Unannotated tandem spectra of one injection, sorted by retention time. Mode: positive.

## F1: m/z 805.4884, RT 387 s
#1 283.0049/100
#2 284.0084/7
#3 285.0180/6
#4 523.4686/22
#5 524.4719/8
#6 805.4838/18

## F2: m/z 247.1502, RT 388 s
#1 107.0290/4
#2 120.0524/9
#3 124.0596/100
#4 125.0625/4
#5 148.0610/24
#6 154.0506/11
#7 165.0905/5

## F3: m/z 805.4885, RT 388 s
#1 283.0052/100
#2 284.0068/7
#3 285.0180/6
#4 523.4701/21
#5 524.4759/6
#6 805.4887/13

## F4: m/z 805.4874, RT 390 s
#1 283.0046/100
#2 284.0096/12
#3 285.0246/5
#4 523.4709/19
#5 524.4744/11
#6 805.4857/14

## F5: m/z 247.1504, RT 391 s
#1 70.0289/5
#2 98.0282/5
#3 107.0295/11
#4 120.0527/15
#5 124.0592/100
#6 148.0609/28
#7 165.0902/10
#8 245.1158/4

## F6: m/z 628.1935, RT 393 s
#1 73.0104/7
#2 149.0197/6
#3 167.0330/10
#4 207.0125/4
#5 223.0456/55
#6 224.0465/14
#7 225.0242/28
#8 226.0247/7
#9 266.9821/10
#10 267.9858/4
#11 281.0370/17
#12 284.9963/39
#13 285.9965/6
#14 286.9928/7
#15 297.0677/4
#16 299.0482/49
#17 300.0497/21
#18 301.0466/7
#19 341.0078/8
#20 355.0605/100
#21 356.0612/41
#22 357.0601/17
#23 358.0560/4
#24 359.0196/26
#25 360.0168/10
#26 361.0183/7
#27 371.0948/9
#28 372.0924/5
#29 373.0760/6
#30 429.0812/8
#31 625.0342/7

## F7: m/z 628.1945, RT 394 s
#1 73.0120/4
#2 149.0205/8
#3 167.0324/13
#4 207.0116/6
#5 223.0452/53
#6 224.0475/16
#7 225.0262/33
#8 226.0250/7
#9 266.9823/11
#10 267.9832/7
#11 268.9651/4
#12 281.0393/20
#13 282.0346/5
#14 284.9962/44
#15 285.9967/11
#16 286.9940/7
#17 297.0706/6
#18 299.0480/50
#19 300.0503/15
#20 301.0482/7
#21 303.0048/4
#22 341.0101/6
#23 355.0609/100
#24 356.0608/40
#25 357.0589/20
#26 359.0202/32
#27 360.0228/7
#28 361.0161/6
#29 371.0935/16
#30 372.0882/5
#31 373.0745/5
#32 429.0824/7
#33 430.0835/4
#34 625.0355/8

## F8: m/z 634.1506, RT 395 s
#1 194.9820/5
#2 223.0450/16
#3 224.0489/10
#4 225.0424/12
#5 226.0269/5
#6 286.9930/9
#7 300.0538/10
#8 301.0439/9
#9 356.0606/14
#10 357.0574/22
#11 358.0587/16
#12 359.0236/7
#13 359.0467/7
#14 360.0190/6
#15 373.0867/5
#16 631.4240/7
#17 634.1503/100

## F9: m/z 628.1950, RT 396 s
#1 73.0119/9
#2 149.0190/9
#3 167.0324/11
#4 223.0455/53
#5 224.0476/13
#6 225.0252/34
#7 226.0268/8
#8 227.0135/6
#9 266.9826/17
#10 267.9845/5
#11 281.0345/11
#12 283.2483/5
#13 284.9962/50
#14 285.9946/19
#15 286.9933/5
#16 297.0699/6
#17 299.0500/71
#18 300.0486/22
#19 301.0448/12
#20 303.0099/6
#21 341.0128/9
#22 342.0092/5
#23 355.0600/100
#24 356.0594/41
#25 357.0566/12
#26 358.0544/5
#27 359.0185/39
#28 360.0206/11
#29 361.0158/7
#30 371.0929/17
#31 372.0917/7
#32 373.0882/8
#33 429.0773/5
#34 625.0392/15

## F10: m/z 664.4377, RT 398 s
#1 136.0389/4
#2 283.2487/58
#3 284.2567/7
#4 309.2670/4
#5 311.2815/59
#6 312.2823/6
#7 495.4348/17
#8 496.4384/6
#9 551.3167/4
#10 566.5266/4
#11 622.0272/7
#12 662.4313/3
#13 662.4700/4
#14 664.4387/100

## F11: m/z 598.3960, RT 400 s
#1 89.0272/2
#2 124.0529/1
#3 133.0599/3
#4 144.0511/3
#5 166.0686/2
#6 177.0903/2
#7 311.2923/1
#8 333.1783/1
#9 558.0139/2
#10 596.2917/1
#11 596.5925/1
#12 596.6206/2
#13 598.3953/100

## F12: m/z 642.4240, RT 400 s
#1 133.0593/7
#2 166.0647/5
#3 255.2162/9
#4 283.2497/32
#5 311.2796/11
#6 312.2925/5
#7 640.5817/18
#8 642.4235/100

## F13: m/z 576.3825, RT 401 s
#1 89.0265/1
#2 133.0606/2
#3 144.0515/3
#4 177.0891/2
#5 333.1811/1
#6 377.2035/1
#7 569.3046/1
#8 573.4790/1
#9 576.3823/100

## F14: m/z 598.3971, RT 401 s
#1 89.0278/3
#2 133.0599/3
#3 144.0488/2
#4 287.1305/2
#5 299.2480/2
#6 310.2982/2
#7 311.3011/3
#8 312.3059/2
#9 377.2081/2
#10 558.0106/2
#11 596.5967/4
#12 598.3968/100

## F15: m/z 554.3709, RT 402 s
#1 89.0262/1
#2 97.0665/1
#3 123.0875/1
#4 133.0602/3
#5 144.0510/1
#6 151.1268/1
#7 166.0658/2
#8 177.0890/1
#9 211.1279/2
#10 223.0463/1
#11 225.0225/1
#12 229.1336/1
#13 356.0591/1
#14 481.4327/1
#15 551.3582/1
#16 551.5040/5
#17 551.6354/1
#18 552.3737/1
#19 552.5133/1
#20 552.6243/2
#21 554.3693/100

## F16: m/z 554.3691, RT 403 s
#1 123.0891/3
#2 133.0622/1
#3 166.0650/2
#4 223.0446/1
#5 229.1363/1
#6 299.0557/1
#7 326.1930/1
#8 551.2754/2
#9 551.4332/1
#10 551.5006/7
#11 551.6312/4
#12 552.5034/2
#13 552.7728/2
#14 554.3687/100

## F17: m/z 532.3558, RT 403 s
#1 89.0252/4
#2 133.0607/4
#3 166.0659/2
#4 177.0908/2
#5 282.2665/1
#6 361.1812/2
#7 363.1599/4
#8 377.1752/3
#9 417.2447/2
#10 419.1964/2
#11 495.2870/1
#12 525.2874/1
#13 532.3553/100

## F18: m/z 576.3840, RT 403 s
#1 89.0262/3
#2 133.0577/7
#3 413.2559/3
#4 576.3840/100

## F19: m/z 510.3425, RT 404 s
#1 177.0915/2
#2 256.2450/2
#3 283.2481/2
#4 510.3418/100

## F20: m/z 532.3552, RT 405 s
#1 89.0257/5
#2 133.0625/6
#3 177.0855/4
#4 282.2703/4
#5 361.1847/29
#6 362.1889/7
#7 363.1594/7
#8 377.1891/4
#9 417.2509/19
#10 473.3140/12
#11 495.2958/25
#12 496.2939/4
#13 529.2646/3
#14 532.3556/100

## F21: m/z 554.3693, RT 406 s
#1 69.0347/2
#2 85.0664/3
#3 89.0275/3
#4 166.0666/4
#5 183.1296/2
#6 211.1250/3
#7 229.1365/4
#8 296.2780/3
#9 326.2066/4
#10 355.0625/3
#11 551.5012/14
#12 551.6328/6
#13 552.3651/3
#14 552.5062/7
#15 554.3690/100

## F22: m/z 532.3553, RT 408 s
#1 237.0882/5
#2 361.1843/12
#3 362.1906/7
#4 363.1555/5
#5 417.2459/15
#6 473.3149/6
#7 495.3006/24
#8 532.3553/100

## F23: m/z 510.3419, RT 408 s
#1 95.0556/9
#2 111.0890/6
#3 123.0882/5
#4 133.0570/5
#5 193.1000/6
#6 256.2494/13
#7 283.2506/7
#8 285.2297/9
#9 299.2455/5
#10 507.2390/5
#11 510.3412/100

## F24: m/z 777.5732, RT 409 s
#1 194.9819/4
#2 481.4280/3
#3 523.4683/5
#4 537.4889/2
#5 774.5298/2
#6 777.5723/100

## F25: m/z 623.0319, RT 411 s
#1 269.9224/5
#2 287.9351/5
#3 289.9296/8
#4 290.9149/5
#5 291.9248/5
#6 311.9342/4
#7 329.9489/5
#8 331.9427/14
#9 333.9391/4
#10 351.9510/9
#11 373.9558/4
#12 393.9626/25
#13 395.9595/5
#14 413.9696/14
#15 415.9667/12
#16 455.9810/19
#17 457.9796/6
#18 475.9898/24
#19 477.9856/40
#20 540.0038/100
#21 541.0064/9
#22 558.0150/35
#23 623.0319/76

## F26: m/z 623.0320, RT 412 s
#1 125.9639/4
#2 269.9226/5
#3 287.9337/6
#4 289.9297/8
#5 290.9137/5
#6 291.9266/5
#7 309.9391/4
#8 311.9354/4
#9 329.9462/5
#10 331.9433/13
#11 351.9511/10
#12 353.9460/6
#13 373.9569/5
#14 391.9666/4
#15 393.9622/26
#16 395.9593/5
#17 413.9698/16
#18 415.9665/16
#19 455.9814/20
#20 457.9787/6
#21 475.9897/24
#22 477.9845/41
#23 478.9836/5
#24 540.0037/100
#25 541.0072/9
#26 558.0154/33
#27 623.0314/73

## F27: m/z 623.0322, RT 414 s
#1 125.9636/4
#2 269.9229/5
#3 289.9312/8
#4 290.9145/5
#5 311.9344/5
#6 331.9429/14
#7 333.9387/4
#8 351.9506/9
#9 353.9460/5
#10 373.9560/5
#11 393.9626/22
#12 413.9695/17
#13 415.9670/15
#14 455.9816/23
#15 457.9773/7
#16 475.9891/25
#17 477.9838/43
#18 540.0038/100
#19 541.0057/9
#20 558.0149/34
#21 623.0313/83

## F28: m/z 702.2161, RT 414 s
#1 73.0106/6
#2 149.0190/12
#3 167.0329/12
#4 194.9824/60
#5 223.0453/51
#6 224.0485/11
#7 225.0252/24
#8 226.0291/4
#9 266.9857/8
#10 281.0371/16
#11 282.0370/4
#12 284.9956/42
#13 285.9958/12
#14 286.9918/7
#15 297.0707/10
#16 299.0492/60
#17 300.0511/11
#18 301.0460/8
#19 341.0072/13
#20 355.0595/100
#21 356.0598/44
#22 357.0593/20
#23 358.0596/5
#24 359.0182/48
#25 360.0177/20
#26 361.0170/14
#27 371.0910/23
#28 372.0948/11
#29 373.0808/6
#30 429.0826/21
#31 430.0827/16
#32 431.0817/7
#33 509.4542/12
#34 510.4562/6

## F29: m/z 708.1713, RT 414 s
#1 73.0127/4
#2 95.0538/3
#3 167.0316/5
#4 194.9828/16
#5 195.9859/3
#6 223.0441/10
#7 224.0475/6
#8 225.0416/8
#9 267.9843/2
#10 282.0419/2
#11 285.9968/3
#12 286.9930/6
#13 287.9915/2
#14 299.0492/9
#15 300.0514/7
#16 301.0459/13
#17 302.0460/6
#18 343.0105/2
#19 355.0612/10
#20 356.0616/10
#21 357.0581/20
#22 358.0563/12
#23 359.0249/5
#24 359.0545/6
#25 360.0174/7
#26 361.0168/10
#27 362.0168/7
#28 363.0156/4
#29 373.0881/3
#30 429.0872/2
#31 430.0815/3
#32 431.0811/3
#33 432.0806/3
#34 537.4867/3
#35 705.4471/2
#36 708.1715/100

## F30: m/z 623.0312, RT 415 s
#1 125.9637/4
#2 269.9224/6
#3 287.9346/6
#4 289.9299/9
#5 290.9149/5
#6 291.9251/5
#7 311.9359/4
#8 329.9472/5
#9 331.9435/15
#10 333.9380/5
#11 351.9496/10
#12 353.9460/6
#13 373.9557/5
#14 393.9631/28
#15 395.9597/5
#16 413.9712/16
#17 415.9653/15
#18 455.9818/25
#19 457.9782/7
#20 475.9886/28
#21 477.9850/45
#22 540.0035/100
#23 541.0063/9
#24 558.0150/34
#25 623.0313/80

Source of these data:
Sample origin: Staphylococcus sp.
Acquired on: impact HD
Study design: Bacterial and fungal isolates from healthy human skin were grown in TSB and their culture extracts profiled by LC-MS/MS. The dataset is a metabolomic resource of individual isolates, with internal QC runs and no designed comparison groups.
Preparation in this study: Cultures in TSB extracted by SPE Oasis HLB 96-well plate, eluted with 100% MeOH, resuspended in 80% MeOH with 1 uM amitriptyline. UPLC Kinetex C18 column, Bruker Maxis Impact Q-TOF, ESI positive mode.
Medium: TSB
Material: culture extract of skin isolate
Extract: SPE HLB, 100% MeOH elution
Setting: human skin isolate
Dataset: Human Skin Microbiome Isolates
MassIVE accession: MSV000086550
